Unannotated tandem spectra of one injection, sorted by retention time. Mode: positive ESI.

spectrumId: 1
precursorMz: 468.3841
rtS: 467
masses: [89.0618, 133.0872, 177.1085, 239.1467, 283.1745, 451.3613, 451.4774, 468.3884]
heights: [93, 127, 61, 22, 688, 174, 17, 999]

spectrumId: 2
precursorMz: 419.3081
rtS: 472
masses: [85.1075, 104.1114, 127.1514, 149.0242, 162.9464, 180.9579, 222.0266, 262.2494, 301.1991, 410.3062, 419.3117]
heights: [21, 18, 26, 110, 100, 31, 26, 75, 30, 210, 999]

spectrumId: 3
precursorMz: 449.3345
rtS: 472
masses: [59.0640, 162.9470, 184.0783, 222.0218, 262.2516, 410.3012, 410.3185, 419.3106, 419.8198, 420.3127, 449.3385]
heights: [600, 133, 97, 77, 49, 154, 72, 999, 43, 56, 780]

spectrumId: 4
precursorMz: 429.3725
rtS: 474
masses: [83.0866, 135.1169, 139.0814, 149.0907, 151.0769, 163.1220, 165.0912, 175.1141, 177.0904, 191.1076, 201.1284, 205.1198, 219.1702, 233.1478, 233.1573, 383.3226, 399.2934, 401.3506, 411.3612, 429.3680]
heights: [7, 9, 18, 27, 14, 29, 294, 25, 24, 10, 61, 93, 22, 23, 11, 7, 67, 22, 30, 999]

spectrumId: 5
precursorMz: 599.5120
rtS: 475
masses: [59.0629, 231.0929, 231.1022, 564.4976, 599.5127]
heights: [230, 13, 40, 62, 999]

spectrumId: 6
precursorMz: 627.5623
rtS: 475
masses: [59.0614, 327.2469, 328.2320, 339.2845, 353.2600, 356.2882, 466.3888, 592.5468, 627.5580]
heights: [122, 82, 35, 24, 73, 37, 14, 110, 999]

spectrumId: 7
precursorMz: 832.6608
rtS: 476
masses: [184.0737, 185.0728, 361.2648, 387.2826, 517.8427, 630.6016, 630.6136, 630.6415, 649.5145, 691.5891, 762.5430, 773.5029, 773.5599, 773.6275, 773.6777, 774.6353, 788.5886, 792.5333, 803.1169, 814.6486, 832.6584]
heights: [65, 11, 6, 7, 8, 9, 10, 6, 54, 23, 11, 65, 6, 11, 11, 120, 7, 10, 36, 17, 999]

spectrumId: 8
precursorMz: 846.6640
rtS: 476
masses: [184.0730, 787.5461, 787.5729, 787.6658, 788.6459]
heights: [187, 37, 27, 37, 999]

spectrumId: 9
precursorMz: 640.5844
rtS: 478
masses: [311.2943, 339.2869, 340.2911, 341.2950, 367.3165, 605.5369, 623.5382, 623.5570, 640.5792]
heights: [26, 211, 314, 266, 12, 551, 42, 27, 999]

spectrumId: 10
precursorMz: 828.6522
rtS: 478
masses: [184.0728, 185.0738, 493.4284, 605.3679, 626.5874, 645.4854, 648.6143, 652.5978, 666.6425, 750.5839, 768.5139, 769.4904, 769.5556, 770.6024, 785.5435, 793.6409, 809.6406, 809.6716, 821.6082, 821.6531, 821.6795, 828.6465]
heights: [139, 13, 24, 13, 20, 33, 10, 14, 24, 44, 11, 19, 21, 134, 8, 36, 12, 12, 12, 19, 33, 999]

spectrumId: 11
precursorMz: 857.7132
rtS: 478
masses: [184.0737, 652.5925, 754.5537, 770.5990, 792.5444, 799.6573, 813.7010, 835.6738, 857.7134]
heights: [152, 38, 27, 30, 22, 999, 44, 30, 103]

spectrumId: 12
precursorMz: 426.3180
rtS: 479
masses: [81.0747, 118.9216, 125.0040, 135.9304, 136.9278, 162.9469, 184.0720, 222.0186, 240.0297, 243.1492, 264.2677, 285.6841, 288.9221, 411.3153, 417.3140, 426.3184]
heights: [7, 17, 6, 6, 18, 149, 9, 68, 20, 8, 130, 9, 13, 10, 126, 999]

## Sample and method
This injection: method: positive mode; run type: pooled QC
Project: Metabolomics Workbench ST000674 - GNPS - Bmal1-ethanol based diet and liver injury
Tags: Metabolomics Workbench, ST000674, MS analysis
